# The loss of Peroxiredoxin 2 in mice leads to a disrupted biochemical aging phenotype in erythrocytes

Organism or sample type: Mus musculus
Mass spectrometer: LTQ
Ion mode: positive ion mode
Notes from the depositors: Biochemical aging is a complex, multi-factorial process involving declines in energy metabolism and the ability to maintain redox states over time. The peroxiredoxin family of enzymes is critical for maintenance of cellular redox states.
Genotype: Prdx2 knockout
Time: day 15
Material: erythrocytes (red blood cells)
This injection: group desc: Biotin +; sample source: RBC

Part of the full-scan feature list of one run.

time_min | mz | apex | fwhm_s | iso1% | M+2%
4.83 | 729.9 | 6.4e4 | 2 | - | -
4.83 | 630.4 | 4.0e5 | 2 | 64 | -
4.83 | 623.7 | 3.0e5 | 1 | - | -
4.83 | 622.9 | 2.9e5 | 1 | - | -
4.83 | 624.6 | 2.4e5 | 2 | - | -
4.83 | 744.6 | 1.5e5 | 2 | - | -
4.83 | 925.1 | 7.0e4 | 2 | - | -
4.83 | 738.8 | 6.8e4 | 1 | 68 | -
4.83 | 730.3 | 6.4e4 | 3 | - | -
4.84 | 637.7 | 3.6e5 | 2 | - | -
4.84 | 638.5 | 2.9e5 | 2 | 49 | 24
4.84 | 645.8 | 2.5e5 | 2 | 52 | 30
4.84 | 761.4 | 2.3e5 | 2 | - | -
4.84 | 763.4 | 1.9e5 | 2 | - | -
4.84 | 632.0 | 1.7e5 | 3 | - | -
4.84 | 754.9 | 1.1e5 | 2 | - | -
4.84 | 628.6 | 8.4e4 | 3 | - | -
4.84 | 757.9 | 7.8e4 | 4 | - | -
4.84 | 626.5 | 7.7e4 | 2 | - | -
4.84 | 749.2 | 7.6e4 | 2 | 63 | -
4.84 | 562.1 | 7.3e4 | 5 | - | -
4.84 | 228.2 | 7.0e4 | 3 | - | -
4.84 | 742.2 | 6.9e4 | 2 | - | -
4.84 | 556.8 | 6.6e4 | 2 | - | -
4.85 | 652.4 | 2.8e5 | 2 | - | -
4.85 | 645.1 | 2.8e5 | 2 | - | -
4.85 | 659.6 | 2.7e5 | 2 | 68 | -
4.85 | 653.2 | 2.2e5 | 2 | 41 | -
4.85 | 770.3 | 1.6e5 | 2 | - | -
4.85 | 771.2 | 1.6e5 | 2 | - | -
4.85 | 780.1 | 1.5e5 | 2 | - | -
4.85 | 568.8 | 1.4e5 | 2 | - | -
4.85 | 642.3 | 1.1e5 | 3 | - | -
4.85 | 654.1 | 8.6e4 | 2 | - | -
4.85 | 752.3 | 8.6e4 | 3 | - | -
4.85 | 651.1 | 7.0e4 | 3 | - | -
4.85 | 667.5 | 2.7e5 | 2 | - | -
4.85 | 674.3 | 1.9e5 | 2 | - | -
4.85 | 787.8 | 1.6e5 | 1 | 45 | -
4.85 | 796.8 | 1.5e5 | 2 | 74 | -
4.85 | 779.2 | 1.4e5 | 2 | - | -
4.85 | 656.9 | 1.3e5 | 2 | - | -
4.85 | 574.4 | 1.3e5 | 2 | - | -
4.85 | 798.5 | 1.1e5 | 2 | - | -
4.85 | 580.5 | 1.0e5 | 2 | - | -
4.85 | 562.6 | 8.9e4 | 2 | - | -
4.85 | 658.3 | 8.0e4 | 2 | - | -
4.85 | 807.4 | 7.5e4 | 2 | - | -
4.85 | 576.8 | 6.2e4 | 4 | - | -
4.86 | 587.0 | 1.7e5 | 2 | - | -
4.86 | 682.3 | 1.5e5 | 3 | - | -
4.86 | 600.2 | 1.5e5 | 2 | - | -
4.86 | 587.9 | 1.4e5 | 2 | - | -
4.86 | 683.3 | 1.4e5 | 2 | 35 | -
4.86 | 681.6 | 1.3e5 | 2 | - | -
4.86 | 696.3 | 1.3e5 | 3 | - | -
4.86 | 690.5 | 1.1e5 | 1 | - | -
4.86 | 679.0 | 1.0e5 | 2 | - | -
4.86 | 689.6 | 9.2e4 | 2 | - | -
4.86 | 815.4 | 8.8e4 | 2 | 59 | -
4.86 | 832.1 | 8.0e4 | 1 | 47 | -
4.86 | 823.9 | 6.7e4 | 2 | - | -
4.87 | 704.0 | 1.3e5 | 2 | - | -
4.87 | 290.3 | 1.3e5 | 2 | 20 | -
4.87 | 612.2 | 1.2e5 | 2 | 42 | -
4.87 | 711.2 | 1.1e5 | 2 | - | -
4.87 | 606.4 | 9.5e4 | 4 | - | -
4.87 | 599.4 | 7.8e4 | 3 | - | -
4.87 | 594.9 | 6.8e4 | 3 | - | -
4.88 | 625.4 | 8.4e4 | 4 | - | -
4.88 | 624.6 | 6.8e4 | 2 | - | -
4.89 | 186.2 | 4.6e5 | 2 | 19 | -
4.92 | 225.2 | 1.4e5 | 2 | 25 | -
4.93 | 288.3 | 2.3e5 | 2 | 22 | -
4.93 | 344.2 | 7.6e4 | 2 | - | -
4.93 | 304.3 | 6.7e4 | 2 | - | -
4.94 | 498.2 | 6.8e4 | 2 | 28 | -
4.94 | 542.2 | 7.6e4 | 2 | 35 | -
4.94 | 547.4 | 6.6e4 | 2 | 25 | 14
4.95 | 377.3 | 9.4e4 | 2 | 20 | 20
4.95 | 399.3 | 6.3e4 | 3 | - | -
4.95 | 356.1 | 6.2e4 | 2 | 38 | -
4.96 | 347.1 | 1.2e5 | 2 | - | -
4.96 | 346.1 | 9.8e4 | 2 | - | -
4.96 | 348.0 | 6.2e4 | 2 | - | -
5.01 | 311.2 | 6.6e4 | 2 | - | -
5.02 | 432.1 | 6.2e4 | 2 | 30 | -
5.03 | 332.3 | 1.3e5 | 2 | 31 | -
5.04 | 247.9 | 2.0e5 | 2 | 26 | 19
5.04 | 316.3 | 1.6e5 | 2 | - | -
5.04 | 231.1 | 1.0e5 | 2 | - | -
5.04 | 253.2 | 8.0e4 | 2 | - | -
5.04 | 292.0 | 3.8e5 | 2 | 17 | -
5.04 | 297.2 | 1.9e5 | 2 | 22 | -
5.04 | 202.1 | 7.5e4 | 7 | - | -
5.06 | 300.2 | 5.3e5 | 2 | 21 | -
5.06 | 232.1 | 2.3e5 | 2 | 20 | -
5.06 | 263.9 | 1.7e5 | 2 | 16 | -
5.06 | 269.2 | 1.2e5 | 2 | - | -
5.06 | 215.2 | 7.9e4 | 3 | - | -
